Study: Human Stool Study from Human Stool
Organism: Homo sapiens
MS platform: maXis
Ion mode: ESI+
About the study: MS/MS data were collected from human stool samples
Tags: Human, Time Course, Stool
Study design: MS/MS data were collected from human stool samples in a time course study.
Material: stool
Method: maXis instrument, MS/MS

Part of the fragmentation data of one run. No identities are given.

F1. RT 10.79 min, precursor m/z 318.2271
strong (>30%): 141.126 123.114 95.085 245.220 253.248 109.101 147.115 119.084 165.089
medium (5-30%): 179.177 217.102 113.058 161.129 181.159 107.084 142.126 165.168 133.103 171.069 121.106 163.142 167.138 254.251 299.253 162.134 179.143 137.093 110.106 151.148 124.120 300.260 233.101 207.052 241.198 246.230 235.235

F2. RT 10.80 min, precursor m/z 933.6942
strong (>30%): 635.450 636.452
medium (5-30%): 355.211 373.221 337.201 637.454 356.216
weak (<5%): 374.227 343.215 338.205 638.446 639.446

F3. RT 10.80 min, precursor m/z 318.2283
strong (>30%): 141.126 133.098 109.101 123.115 245.223 151.114 263.235 253.250 107.085 254.256 137.095 119.085 169.157 147.115 95.085 137.132
medium (5-30%): 165.086 149.095 281.243 91.054 149.134 96.091 142.128 108.090 217.111 181.157 164.153 233.142 173.094 148.115 299.248 282.250 175.146 229.137 233.111 246.226

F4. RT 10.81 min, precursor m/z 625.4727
strong (>30%): 327.226
medium (5-30%): 328.227 321.236 322.239 329.236 622.029
weak (<5%): 324.243 623.024 323.242 325.210

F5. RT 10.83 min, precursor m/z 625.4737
strong (>30%): 327.226
medium (5-30%): 321.235 328.230 322.239 622.024 623.026 323.243
weak (<5%): 329.235 325.208 539.998 324.246 326.208 623.359

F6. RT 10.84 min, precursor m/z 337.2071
strong (>30%): 133.104 289.204 135.117 147.043 319.196 165.125 163.111 213.079 95.085 183.104 139.115 263.235 184.100 165.792 161.892 98.976 165.158 121.099 239.168 325.213 201.165 240.141 119.082 122.070 136.075 103.054 109.070 200.126 270.109 181.050 177.055 203.129 225.180 236.245 243.209 144.092

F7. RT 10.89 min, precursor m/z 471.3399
strong (>30%): 471.337
medium (5-30%): 155.010 98.982 321.277 279.234 469.326 113.065 355.210 87.032 123.127 161.145 183.172 137.002 163.116 211.070 221.137 173.084 218.158 311.172 116.073 173.129 435.319 121.099 133.114 196.056 159.981 173.019 213.073 261.116 300.208 337.204 151.077 156.013 373.213 373.261 110.104

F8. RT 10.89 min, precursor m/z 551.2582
strong (>30%): 551.260 523.266
medium (5-30%): 524.269 495.270 496.274 451.247
weak (<5%): 423.248 536.231 478.233 450.233 463.201 523.355 507.234 508.235 522.254 121.101 267.161 408.228 477.230 525.272 449.234 321.241 433.210 133.098 505.259 537.231 497.280 494.220 436.221 165.092 453.259 464.203 537.322 422.242 344.167 435.211

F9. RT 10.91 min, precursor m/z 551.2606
strong (>30%): 551.260 523.265
medium (5-30%): 524.265 495.273
weak (<5%): 536.236 451.245 496.272 463.208 450.237 423.253 321.236 522.255 537.239 449.235 133.086 452.251 509.242 508.241 533.245 478.227 424.244 535.227 436.221 337.199 525.272 435.210 252.121 393.200 481.268 395.218 479.205 348.322 507.234 135.117 158.839 538.259

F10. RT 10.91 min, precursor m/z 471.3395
strong (>30%): 471.341 155.009
medium (5-30%): 337.202 321.233 98.984 143.081 293.213 140.121 189.132 107.091 303.236 225.034 191.183 329.261 321.271 196.057 178.046 189.045 409.141 359.195 150.097 96.100 196.193 254.247 355.220 363.174 133.029 342.190 363.250 422.222 222.228 131.088 147.088 178.064 187.012 302.274

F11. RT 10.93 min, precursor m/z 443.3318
strong (>30%): 165.089 443.330
medium (5-30%): 166.090 355.213 205.121 161.135 149.094 137.098 177.005 255.060 120.079 257.188 267.135
weak (<5%): 136.082 161.094 371.196 205.192 183.078 114.035 155.010 191.034 191.092 151.085 171.027 268.267 284.963 169.101 264.177 273.981 441.300 122.086 189.124 200.111 138.088 295.969 109.099

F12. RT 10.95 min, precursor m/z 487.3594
strong (>30%): 487.356
medium (5-30%): 337.197 321.274 374.233 485.362 355.260 187.148 373.221 355.211 147.110 119.090 243.059 338.198 254.047 264.119 484.355 294.351 117.071 207.004 159.077 123.118 359.246 359.332 162.054 385.165 194.046 234.072 278.222 128.020 141.127 202.018 268.117 286.812 315.211 343.171 424.173

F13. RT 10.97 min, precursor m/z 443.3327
strong (>30%): 443.328 165.089
medium (5-30%): 355.209 149.093 166.091 374.224 120.054 120.079 359.227 224.087 413.184 120.990 149.133 205.121 239.178 372.208 165.122 307.836 178.040 192.987 409.994 138.105 423.322 215.063 181.154 95.093 248.001 277.211
weak (<5%): 121.099 223.207 174.997 261.183 105.066 150.097 171.027 213.165

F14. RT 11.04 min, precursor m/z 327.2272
strong (>30%): 327.228
medium (5-30%): 189.114 165.006 137.060 193.048 243.130 201.118 221.149 216.959 307.257 137.137 109.103 149.125 113.968 175.004 155.017 209.181 144.991 145.087 180.140 215.095 293.186 119.085 124.989 195.153 107.091 140.998 143.090 157.101 217.117 273.278 253.184 205.101 204.177 260.126 176.147

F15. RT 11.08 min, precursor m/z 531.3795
strong (>30%): 531.380
medium (5-30%): 281.168 164.004 233.046 529.347 267.962 373.237 477.295 289.181 190.012 102.073 261.908 152.030 149.130 144.081 476.257 124.106 457.229 135.113 137.002 137.056 264.266 168.120 177.170 243.121 117.074 186.019 133.084 298.706 205.067 221.119 293.234 341.287 357.238 372.178 427.394

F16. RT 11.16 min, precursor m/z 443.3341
strong (>30%): 443.332 165.091
medium (5-30%): 149.096 135.115 185.034 111.081 140.067 166.088 255.209 149.136 307.203 244.185 398.391 145.100 357.159 117.068 133.104 251.067 163.107 104.060 123.112 176.151 260.251 95.089 127.129 293.150 109.104 217.150 251.101 329.689 377.235 381.237 192.023 196.079 171.038 225.937

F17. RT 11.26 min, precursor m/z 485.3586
strong (>30%): 485.355
medium (5-30%): 483.353 451.435 482.389 400.083 135.123 229.046 414.266 278.287 145.107 156.034 455.134 225.126 364.751 149.021 156.077 293.171 153.133 188.964 190.962 208.071 330.657 209.118 272.108 483.413 263.065 392.293 160.068 311.244 465.798 265.129 368.252 69.906 149.101 335.167 369.198

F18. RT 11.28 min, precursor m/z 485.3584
strong (>30%): 485.359
medium (5-30%): 482.383 145.103 483.341 321.281 317.267 237.841 291.078 176.153 372.379 144.072 399.702 151.153 315.234 343.046 131.082 483.360
weak (<5%): 341.178 175.146 258.948 263.172 142.948 235.065 109.102 149.101 165.086 169.125 207.105 207.174 133.086 154.072 339.407 465.330 205.199 333.073 339.082

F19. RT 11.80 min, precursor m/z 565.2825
strong (>30%): 565.283 563.281
medium (5-30%): 102.074 507.242 146.858 91.057 201.052 313.230 457.042 111.048 219.142 237.202 260.038 512.699 144.039 266.177 445.233 195.138 506.283 550.438 109.101 144.063 197.129 371.062 382.941 535.246 151.150 293.104 507.279 511.444 550.247 313.206 136.079 179.105 195.110 199.112

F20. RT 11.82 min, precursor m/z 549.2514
strong (>30%): 549.248
medium (5-30%): 523.267 187.147 163.149 121.099 351.243 496.285 437.204 547.349 169.100 196.142 521.259 524.287 533.246 240.030 507.221 462.244 374.032 490.227 188.103 161.038 466.259 193.058 267.099 314.336 343.158 490.037 210.118 429.088 546.469 281.214
weak (<5%): 189.088 307.153 529.748 245.119 277.210

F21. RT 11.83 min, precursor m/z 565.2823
strong (>30%): 565.282 563.269
medium (5-30%): 187.152 317.197 507.290 563.512 210.095 432.401 107.055 283.169 546.184 551.245 115.041 447.501 181.162 137.062 259.218 203.141 260.247 131.083 239.159 338.220 549.370 563.375 282.990 289.139 318.217 107.086 290.249 297.253 325.208 500.290 547.048 179.105 277.149 327.183

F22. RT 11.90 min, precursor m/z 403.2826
strong (>30%): 403.280
medium (5-30%): 401.268 217.052 337.203 116.974 327.199 247.134 343.261 121.107 177.065 205.046 170.998 249.151 128.064 329.200 169.028 331.129 130.074 401.204 236.780 252.124 318.200 141.051 237.904 123.055 199.107 74.959 251.087 163.113 189.121 253.060 310.247 143.084 240.983 261.194 285.091

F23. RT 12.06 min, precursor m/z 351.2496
strong (>30%): 349.273 151.111 179.145 293.209 123.081
medium (5-30%): 331.271 119.086 179.042 109.064 135.116 149.104 217.043 91.054 217.166 149.134 109.980 180.145 254.142 349.189 152.112 54.926 174.141 175.150 275.061 313.121 182.153 334.174 92.058 137.094 157.007 169.035 109.107 124.094 154.139 134.104 166.874

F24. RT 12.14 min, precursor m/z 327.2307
strong (>30%): 327.228
medium (5-30%): 233.897 243.879 223.135 240.061 171.124 234.897 259.010 118.851 171.002 308.907 161.136 222.866 186.145 233.940 115.968 211.075 311.295 84.085 214.876 230.861 175.787 185.132 194.151 159.114 200.002 269.242 121.101 255.017 117.068 119.086 131.082 152.996 199.000 212.855 267.261

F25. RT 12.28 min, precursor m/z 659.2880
strong (>30%): 659.287
medium (5-30%): 335.257 639.317 309.278 526.178 367.265 166.084 638.312 377.186 227.184 405.286 355.315 337.258 133.091 159.119 392.156 189.164 243.925 453.327 338.186 290.008 354.162 262.148 617.413 193.003 293.243 357.698 507.374 131.060 301.212 334.157 335.326 563.403 275.196 581.920
weak (<5%): 299.168

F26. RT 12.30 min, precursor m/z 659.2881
strong (>30%): 659.286
medium (5-30%): 133.089 355.262 583.259 310.266 389.315 227.039 335.254 376.071 165.081 177.116 280.158 259.157 195.121 135.077 378.256 166.090 98.124 176.145 293.134 336.248 345.232 639.576 142.943 299.260 293.161 346.135 250.240 284.929 369.364 459.297 147.113 257.062 327.218 452.108 486.343

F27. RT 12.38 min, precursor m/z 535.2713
strong (>30%): 535.271
medium (5-30%): 311.224
weak (<5%): 476.260 507.274 413.095 506.227 533.383 463.285 312.162 395.084 447.224 95.086 261.151 282.948 194.994 256.921 477.250 397.081 377.071 254.928 509.293 313.001 270.940 278.932 325.000 288.960 159.114 328.994 367.047 464.091 253.920 462.235 123.117 505.281 263.234 363.179

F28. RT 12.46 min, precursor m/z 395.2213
strong (>30%): 174.990 189.007 173.011 170.995 181.052 185.010 158.996 184.986
medium (5-30%): 176.985 313.170 177.003 191.002 167.034 199.001 156.979 203.022 130.999 132.995 187.026 116.977 155.035 160.994 199.025 213.047 172.989 157.015 209.086 215.055 143.002 162.993 140.993 331.175 195.067 145.014 186.985 185.051

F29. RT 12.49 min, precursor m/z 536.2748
strong (>30%): 536.273
medium (5-30%): 463.277 476.258 377.073 506.232 268.941 395.077 448.228 282.958 313.003 341.024 464.286 298.993 312.150 266.932 288.951 534.253 413.099 256.916 296.971 155.037 437.266 314.980 261.929 411.094 477.249 396.072 197.131 311.000 314.145 354.999 312.220 308.989 254.940 397.083 283.184

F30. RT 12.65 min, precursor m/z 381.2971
strong (>30%): 174.989 189.005 199.026 185.011 170.996 184.986 167.036 203.019 172.991 181.050 153.022 140.994 131.002 199.001 167.010 337.170
medium (5-30%): 156.980 187.006 191.001 176.986 155.012 201.022 143.000 158.975 209.085 116.984 171.032 179.035 139.006 183.049 221.082 152.994 338.344 193.054 227.058 173.014

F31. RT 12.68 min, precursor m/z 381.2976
strong (>30%): 185.010 170.996 189.005 174.990 199.025 153.022 184.987 191.002 167.036 143.000 181.052 199.002 172.990 187.005 131.001 186.981 156.979 213.042 203.023
medium (5-30%): 195.066 176.986 337.166 152.996 168.979 141.021 155.002 145.017 239.056 201.021 335.155 116.985 225.039 157.019 179.034 169.012 381.299

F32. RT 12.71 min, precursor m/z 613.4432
strong (>30%): 613.447 611.429
medium (5-30%): 335.215 299.140 184.891 327.227 403.323 518.372 237.082 359.151 517.401 177.009 329.220 285.147 317.281 328.228 156.189 275.242 597.449 168.106 177.157 60.053 161.131 373.309 610.434 316.259 596.445 227.111 280.950 279.235 227.051 186.997 318.212 472.088 483.156 190.117

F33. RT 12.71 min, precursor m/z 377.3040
strong (>30%): 185.010 189.005 174.990 170.994 199.024 131.001 143.002 198.999 167.038 181.052 153.022 213.044 171.027 339.191 225.044
medium (5-30%): 155.002 155.035 156.981 354.197 176.995 145.016 197.047 241.075 116.969 213.017 209.084 333.131 139.003 114.969 177.021 152.995 195.070 181.021 153.991 165.021 223.103

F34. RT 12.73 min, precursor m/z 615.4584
strong (>30%): 615.460 613.440
medium (5-30%): 336.217 235.106 336.188 335.220 109.102 126.061 143.088 534.172 597.428 83.865 184.049 199.129 411.166 442.406 131.089 379.208 612.428 281.170 59.039 471.207 327.226 343.261 181.132 168.106 209.082 221.153 236.034 259.205 269.126 333.179 363.163 441.333 519.268 139.035

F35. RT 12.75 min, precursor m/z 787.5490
strong (>30%): 787.549
medium (5-30%): 184.073 395.254 185.076
weak (<5%): 605.553 358.280 524.485 415.349 691.482 508.355 256.193 406.321 356.269 161.129 445.183 367.216 571.395 279.104 505.309 148.045 361.275 783.497 222.788 785.929 278.216 444.072 521.245 396.252 487.422 274.336 690.238 353.156 447.303 348.822 327.233 373.712

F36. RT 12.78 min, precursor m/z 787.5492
strong (>30%): 787.551
medium (5-30%): 184.073 395.256 357.278 363.132 177.108 605.556 185.076 188.102 166.087 279.812 360.320 396.257
weak (<5%): 294.152 785.490 430.237 784.582 314.304 638.546 367.372 248.103 307.713 648.322 768.496 126.054 507.271 281.187 381.189 125.023 463.365 509.225 343.224 447.278 395.296 173.085 268.970

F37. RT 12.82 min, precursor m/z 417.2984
strong (>30%): 151.076
medium (5-30%): 191.106 152.077 255.210 161.132 135.120 227.057 417.302 159.118 163.110 123.083 174.992 185.014 166.104 273.220 261.248 155.038 186.082 176.996 146.822 143.003 307.253 151.997 236.070 301.231 339.137 93.071 247.265 310.299 337.166 354.192 145.016 145.109 205.120 216.069 214.014

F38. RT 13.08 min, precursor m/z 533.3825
strong (>30%): 407.312 533.380
medium (5-30%): 408.314 338.984 266.930 304.962 329.030 363.364 457.310 370.331 441.947 256.960 298.976 310.993 109.103 223.031 316.945 135.075 413.084 493.793 531.422 159.121 327.162 443.139 531.358 121.074 316.970 325.255 355.173 374.193 177.134 324.227 183.042 184.889 255.033 344.075

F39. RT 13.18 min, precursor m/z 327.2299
strong (>30%): 327.229 256.261
medium (5-30%): 192.876 202.860 286.274 215.888 238.887 228.898 233.898 244.880 285.278 325.211 173.138 109.103 128.963 149.136 206.194 135.984 284.306 145.097 186.183 210.886 219.878 179.187 132.086 273.172 97.955 118.960 177.125 223.195 235.901 240.874 247.205 255.198 121.105 126.973

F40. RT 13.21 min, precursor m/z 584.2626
strong (>30%): 299.139
medium (5-30%): 286.131 300.143 297.123 227.118 301.149 287.134 271.108
weak (<5%): 584.262 269.105 271.143 211.086 298.129
